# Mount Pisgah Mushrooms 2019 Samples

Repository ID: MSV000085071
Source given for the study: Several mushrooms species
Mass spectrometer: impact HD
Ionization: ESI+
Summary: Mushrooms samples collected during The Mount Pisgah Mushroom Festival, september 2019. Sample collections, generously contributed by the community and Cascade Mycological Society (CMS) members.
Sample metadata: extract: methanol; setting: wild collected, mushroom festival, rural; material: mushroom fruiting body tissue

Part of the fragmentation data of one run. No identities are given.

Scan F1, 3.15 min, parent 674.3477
m/e, int %
84.0528, 13
86.0700, 11
120.0569, 49
129.0794, 64
157.0549, 20
159.0679, 12
165.0816, 36
181.0309, 12
185.0523, 55
187.0908, 25
204.1172, 100
205.1201, 14
230.0982, 37
248.1184, 17
259.0936, 13
276.1218, 34
281.1190, 18
300.1221, 30
313.1554, 29
371.1622, 13
377.1667, 30
388.1891, 34
482.2162, 17
548.2809, 23
572.2827, 11
597.2773, 18
645.3341, 13
674.3463, 64

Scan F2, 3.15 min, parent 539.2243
m/e, int %
70.0364, 14
86.0694, 22
110.0466, 30
120.0569, 53
129.0798, 10
136.0533, 100
137.0571, 10
153.0445, 16
159.0664, 20
166.0654, 15
171.0932, 10
181.0303, 12
185.0796, 25
187.0881, 19
199.0909, 12
208.0450, 24
229.1378, 18
243.1555, 39
252.0935, 11
263.1252, 21
283.1318, 24
320.1137, 12
383.1965, 17
437.2444, 12
439.2755, 11
481.2874, 60
482.2878, 18
496.3181, 21

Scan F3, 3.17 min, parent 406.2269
m/e, int %
70.0360, 24
72.0522, 8
86.0685, 11
110.0475, 11
116.0472, 37
120.0574, 25
130.0427, 8
130.0643, 8
136.0532, 12
167.0502, 11
181.0317, 25
185.0798, 13
190.0677, 62
192.0832, 8
205.0680, 25
207.0953, 100
208.0804, 93
209.0860, 9
236.1344, 8
291.1613, 7
305.1377, 17
319.1538, 23
322.1645, 26
336.1803, 22
345.0797, 8
359.1825, 8
386.1251, 7
406.2267, 8

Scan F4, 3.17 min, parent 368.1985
m/e, int %
110.0456, 8
120.0568, 14
127.0104, 9
148.0533, 6
161.0376, 13
167.0520, 9
176.0510, 13
177.0585, 12
178.0671, 6
179.0542, 16
181.0667, 7
183.0461, 6
185.0777, 14
193.0652, 7
194.0262, 14
206.0622, 6
208.0798, 100
209.0838, 9
210.0928, 16
236.1341, 10
249.1266, 8
254.0873, 21
264.0730, 11
265.0768, 8
266.0878, 9
282.0859, 14
283.0888, 17
284.1018, 7

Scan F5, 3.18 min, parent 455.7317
m/e, int %
70.0359, 14
84.0544, 5
86.0694, 10
110.0467, 7
120.0569, 36
121.0600, 5
129.0789, 19
157.0848, 5
166.0664, 34
167.0679, 5
169.1136, 6
181.0313, 6
183.1302, 7
185.0742, 7
186.1060, 7
213.0709, 32
225.1572, 10
229.1392, 100
230.1422, 14
235.0927, 5
253.1054, 15
253.1514, 6
263.1257, 13
270.1777, 5
360.1468, 24
361.1500, 5
383.2678, 6
435.2298, 5

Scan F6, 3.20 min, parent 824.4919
m/e, int %
155.0606, 7
181.0310, 15
183.1314, 17
187.0905, 6
211.1275, 9
256.1135, 6
268.1534, 26
295.1279, 7
313.1409, 15
325.1764, 12
336.1812, 9
369.2029, 13
376.2627, 12
387.2171, 45
388.2188, 12
402.1475, 9
410.2683, 7
426.2286, 14
438.2646, 7
444.2395, 60
445.2426, 18
539.3159, 19
540.3173, 9
610.1984, 7
654.3830, 100
655.3848, 43
656.3898, 8
824.4934, 36

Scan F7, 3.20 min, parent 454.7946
m/e, int %
70.0358, 21
86.0695, 25
110.0457, 13
120.0565, 35
129.0792, 12
166.0669, 18
181.0308, 15
181.0785, 16
185.0789, 10
185.1449, 12
186.1052, 19
199.0901, 13
199.1628, 13
213.0694, 9
213.1426, 13
229.1394, 83
230.1429, 9
263.1244, 9
294.2296, 15
312.2435, 23
328.1558, 16
330.2534, 24
346.1678, 14
358.2511, 42
359.1563, 9
359.2525, 10
376.2618, 100
377.2659, 22

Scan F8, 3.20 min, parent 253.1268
m/e, int %
79.0250, 6
93.0422, 5
110.0449, 8
111.0316, 15
119.0392, 6
119.0628, 7
120.0574, 7
121.0157, 17
122.0752, 6
127.0069, 6
131.0656, 8
133.0723, 6
135.0153, 7
135.0596, 10
150.0578, 6
153.0381, 24
165.0121, 5
181.0311, 100
182.0338, 11
185.0848, 7
186.0835, 6
189.0839, 7
190.1075, 6
198.1130, 7
212.0486, 11
212.1184, 10
234.0988, 16
236.1311, 15

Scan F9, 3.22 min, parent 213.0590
m/e, int %
65.0090, 8
82.0126, 5
91.0271, 7
91.9996, 6
93.0077, 17
94.0150, 11
105.0170, 4
107.0234, 4
107.9960, 4
109.0033, 6
109.0410, 7
110.0106, 8
111.0211, 17
119.9972, 26
121.0084, 10
122.9848, 4
123.0214, 4
125.0366, 17
137.0017, 18
138.0085, 11
139.0168, 85
147.9941, 17
153.0338, 16
154.0413, 100
155.0437, 7
166.0069, 17
181.0312, 86
182.0338, 5

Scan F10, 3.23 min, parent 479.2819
m/e, int %
84.0539, 16
86.0697, 54
110.0480, 20
116.0464, 18
120.0570, 100
129.0768, 20
130.0293, 29
136.0537, 33
143.0958, 43
159.0694, 19
166.0673, 15
167.0501, 18
171.0939, 17
171.1300, 15
173.1082, 52
179.0525, 23
181.0320, 21
185.0776, 20
196.0792, 34
201.1072, 24
219.1343, 15
263.1247, 19
279.1580, 22
288.1324, 20
350.1713, 16
358.1655, 14
436.2769, 30
438.2886, 13

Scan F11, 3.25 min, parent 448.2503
m/e, int %
72.0519, 5
86.0691, 1
97.0499, 10
114.0782, 100
115.0815, 5
116.0461, 1
120.0566, 1
130.0750, 2
158.0718, 7
159.0708, 1
167.0500, 3
181.0319, 1
190.0689, 2
198.1433, 1
207.0958, 1
208.0806, 1
286.1428, 15
287.1449, 3
303.1706, 11
304.1557, 9
305.1548, 2
320.1977, 12
321.2003, 2
404.2578, 2

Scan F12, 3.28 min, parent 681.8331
m/e, int %
86.0696, 42
120.0574, 60
129.0798, 49
136.0527, 51
181.0306, 48
183.1308, 40
185.0784, 22
187.0530, 30
201.1062, 25
211.1267, 26
213.0710, 22
235.0918, 38
238.1032, 40
244.1507, 100
249.1455, 31
263.0901, 24
266.0995, 29
277.1410, 24
284.1111, 35
326.1636, 22
345.2045, 76
353.1357, 47
371.1494, 27
399.1436, 100
400.1430, 28
492.2766, 31
546.2184, 23
661.2417, 26

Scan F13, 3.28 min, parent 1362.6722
m/e, int %
131.1056, 8
154.1130, 5
175.0995, 6
183.1303, 10
198.1078, 5
211.1297, 7
212.1265, 4
244.1525, 6
245.1673, 4
326.1641, 4
345.2076, 10
346.2065, 4
358.2043, 4
399.1437, 8
449.1578, 4
459.2514, 9
492.2748, 6
493.2797, 4
505.0704, 5
518.2166, 5
642.2794, 4
661.2617, 11
702.4238, 21
703.4214, 9
715.1466, 4
729.1292, 4
871.3901, 5
1362.6689, 100

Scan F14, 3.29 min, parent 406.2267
m/e, int %
70.0363, 38
86.0680, 21
95.0589, 21
116.0465, 100
120.0580, 26
130.0279, 23
137.0720, 25
153.0457, 22
181.0329, 22
187.0579, 19
188.0546, 29
190.0677, 65
196.0807, 23
205.0820, 27
206.0636, 25
207.0953, 98
208.0811, 91
209.0803, 19
212.1238, 44
234.1231, 32
251.0517, 36
269.0641, 94
270.0387, 17
278.1457, 31
282.1738, 29
305.1378, 50
322.1653, 81
364.2046, 26

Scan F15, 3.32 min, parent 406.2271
m/e, int %
70.0361, 36
71.0411, 2
86.0707, 2
116.0465, 92
117.0496, 6
162.0715, 1
170.0409, 7
181.0310, 2
190.0683, 67
191.0719, 10
207.0959, 100
208.0806, 99
209.0836, 14
261.1441, 3
262.1671, 2
277.1414, 5
278.1289, 2
280.1761, 4
298.1935, 2
305.1385, 48
306.1415, 8
307.1449, 2
322.1655, 69
323.1140, 2
323.1703, 10
324.0987, 3
324.1706, 2
386.2074, 2

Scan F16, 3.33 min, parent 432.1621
m/e, int %
120.0565, 14
123.0321, 14
138.0324, 14
159.0653, 40
167.0505, 16
179.0519, 11
181.0311, 22
192.0478, 16
192.0841, 50
196.0789, 24
206.0644, 23
220.0439, 14
222.0610, 19
248.0405, 25
266.0523, 20
299.0799, 12
323.0693, 12
331.1088, 29
339.0660, 13
351.0638, 13
352.0721, 12
354.0874, 30
368.0703, 11
369.0771, 21
384.1006, 37
400.1322, 100
401.1339, 29
430.1069, 17

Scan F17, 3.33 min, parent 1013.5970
m/e, int %
175.1008, 31
181.0322, 49
181.0781, 32
198.1057, 34
294.1689, 25
312.1809, 29
409.2039, 38
411.2518, 28
468.2761, 26
474.2858, 27
522.2892, 56
523.2916, 38
526.2874, 21
540.2986, 50
639.3723, 71
640.3715, 26
641.3728, 21
696.3955, 60
777.4573, 25
785.4838, 26
795.4658, 100
796.4637, 38
797.4678, 24
849.4083, 21
894.5354, 45
895.5419, 20
1011.4868, 21
1013.5997, 59

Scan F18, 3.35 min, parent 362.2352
m/e, int %
72.0521, 39
73.0566, 2
95.0340, 1
95.0591, 1
121.0156, 1
136.0537, 2
146.0776, 1
156.1166, 2
162.0721, 1
163.0903, 1
181.0309, 1
190.0685, 59
190.1056, 2
191.0713, 6
192.0860, 1
205.1050, 1
206.0854, 1
207.0959, 100
208.0803, 89
209.0837, 10
218.1371, 2
233.1045, 1
261.1464, 37
262.1495, 6
278.1736, 32
279.1768, 5
280.1798, 1
362.2323, 1

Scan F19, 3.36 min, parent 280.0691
m/e, int %
72.0520, 8
79.0277, 3
95.0594, 6
99.0282, 2
111.0300, 4
121.0157, 11
127.0075, 5
130.0440, 2
135.0562, 2
139.0280, 2
148.0177, 4
149.0295, 4
153.0447, 10
161.0384, 5
169.0711, 3
177.0252, 3
181.0338, 3
190.0672, 8
192.0482, 100
193.0518, 12
207.0985, 4
208.0821, 7
209.0811, 2
212.1242, 4
220.0445, 4
225.1166, 2
261.1458, 3
263.1556, 2

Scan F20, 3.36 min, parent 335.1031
m/e, int %
84.0168, 7
84.0537, 13
95.0310, 6
96.0188, 10
120.0565, 8
121.0166, 5
126.0325, 13
127.0359, 7
138.0322, 59
139.0350, 20
144.0433, 19
153.0350, 14
169.0467, 5
181.0312, 100
182.0342, 7
185.0805, 6
190.0665, 6
206.0683, 20
207.0649, 7
208.0458, 8
208.0811, 11
236.1390, 6
246.0597, 8
264.0740, 11
273.1482, 11
288.1116, 17
292.1433, 5
319.1544, 30

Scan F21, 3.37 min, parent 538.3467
m/e, int %
121.0148, 4
127.0089, 17
136.0535, 4
145.0221, 4
153.0449, 16
171.0555, 4
181.0311, 6
185.0801, 47
186.0864, 14
211.1146, 4
230.0793, 4
419.2408, 6
421.2495, 5
435.2270, 5
437.2416, 12
437.2963, 7
447.2413, 9
461.2598, 5
479.2713, 100
480.2747, 26
481.2823, 24
482.2906, 5
496.3162, 36
496.3669, 9
497.3210, 7
498.3307, 20
536.1852, 8
538.3462, 41

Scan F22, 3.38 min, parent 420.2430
m/e, int %
84.0534, 28
85.0567, 2
130.0270, 11
130.0633, 12
136.0533, 2
152.1236, 2
181.0303, 3
190.0684, 13
191.0720, 2
207.0959, 17
208.0800, 26
209.0834, 3
218.0885, 2
273.1468, 17
274.1479, 4
275.1622, 1
291.1587, 32
292.1588, 6
319.1552, 90
320.1062, 1
320.1580, 18
321.1607, 2
336.1821, 100
337.1324, 3
337.1852, 19
338.1315, 1
338.1877, 3
420.2417, 2

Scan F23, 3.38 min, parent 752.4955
m/e, int %
169.1137, 16
197.1107, 11
199.0910, 5
199.1629, 7
227.1602, 16
229.1393, 100
230.1429, 13
251.1256, 5
270.1691, 3
298.1653, 16
310.2022, 8
328.2133, 19
329.2157, 4
381.2415, 12
382.2558, 6
407.2590, 4
411.2545, 5
425.2693, 28
426.2722, 7
478.3365, 3
496.3441, 7
506.3304, 10
507.3333, 3
524.3411, 24
525.3450, 8
526.3217, 6
734.4874, 4
752.4944, 16

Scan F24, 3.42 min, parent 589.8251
m/e, int %
84.0536, 10
86.0694, 6
120.0570, 100
121.0598, 8
129.0788, 9
166.0663, 91
167.0698, 7
169.1135, 9
181.0312, 8
191.1004, 14
197.1098, 10
198.1087, 4
200.1210, 4
213.1445, 7
219.0963, 15
229.1032, 5
237.1086, 42
238.1122, 5
245.0600, 6
263.1248, 13
344.1895, 7
348.6902, 4
355.2607, 5
358.1516, 4
384.1826, 6
385.1815, 13
386.1860, 5
470.2935, 7

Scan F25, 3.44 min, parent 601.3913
m/e, int %
86.0691, 46
132.0793, 7
143.0957, 32
159.0925, 100
160.0964, 9
171.0932, 44
181.0304, 8
185.0787, 11
186.0859, 7
187.0893, 92
188.0911, 10
245.1716, 27
255.1570, 14
282.1686, 12
284.1850, 28
298.1642, 11
300.1785, 22
302.1961, 12
329.2079, 9
339.1945, 19
353.2130, 10
357.2045, 55
358.2087, 11
415.2842, 16
424.2880, 7
442.2982, 20
452.2785, 7
470.2937, 16

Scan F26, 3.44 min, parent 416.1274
m/e, int %
130.0269, 33
167.0496, 23
181.0301, 9
185.0816, 6
190.0657, 6
202.0314, 8
207.0976, 8
208.0806, 10
227.0791, 14
238.0381, 5
244.1415, 7
245.0907, 11
263.1035, 18
264.1068, 5
295.0712, 5
310.0614, 5
313.0859, 4
319.1195, 7
324.0768, 16
326.0553, 13
336.1443, 5
337.1283, 8
341.0807, 36
342.0835, 6
356.1031, 100
357.1058, 22
374.1180, 9
416.1264, 16

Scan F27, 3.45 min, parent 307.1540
m/e, int %
72.0519, 8
137.0248, 12
138.0324, 48
138.0682, 6
139.0353, 3
150.0337, 5
152.0365, 9
163.0288, 6
165.0467, 3
180.0867, 2
192.0838, 100
193.0858, 12
206.0879, 59
207.0947, 32
208.0799, 46
209.0397, 11
209.0831, 6
210.0424, 3
226.0913, 4
227.0820, 3
234.1335, 4
245.0953, 3
247.0782, 3
252.0961, 23
261.1459, 96
262.1503, 11
290.1998, 4
307.1541, 73

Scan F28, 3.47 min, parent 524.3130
m/e, int %
86.0686, 18
95.0343, 8
113.0467, 16
120.0564, 18
127.0089, 39
153.0450, 18
171.0567, 10
181.0313, 17
185.0799, 100
186.0864, 48
230.0799, 30
389.2711, 9
403.2357, 15
419.2305, 49
421.2528, 14
421.3003, 69
422.3057, 17
463.2744, 46
464.2835, 8
465.2924, 32
466.2927, 14
478.3054, 22
479.3071, 8
480.3250, 14
480.3755, 78
481.3255, 9
481.3800, 24
522.3508, 20

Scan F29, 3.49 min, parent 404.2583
m/e, int %
72.0518, 4
97.0500, 13
114.0783, 100
115.0812, 7
118.0261, 3
181.0306, 18
182.0356, 2
192.0473, 3
207.0962, 3
208.0811, 2
261.1481, 6
265.0700, 3
266.0737, 2
286.1426, 16
287.1478, 3
290.2019, 2
303.1708, 10
304.1573, 6
306.0867, 10
308.2113, 3
320.1981, 13
321.1995, 2
322.2258, 2
323.1147, 10
324.0972, 26
340.2398, 2
356.1025, 3
404.2583, 6

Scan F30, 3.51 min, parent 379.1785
m/e, int %
135.0093, 3
136.0165, 1
153.0214, 3
224.0392, 2
234.0980, 1
250.0935, 1
278.0898, 52
279.0934, 8
295.1170, 33
296.1014, 100
297.1049, 15
298.1073, 2
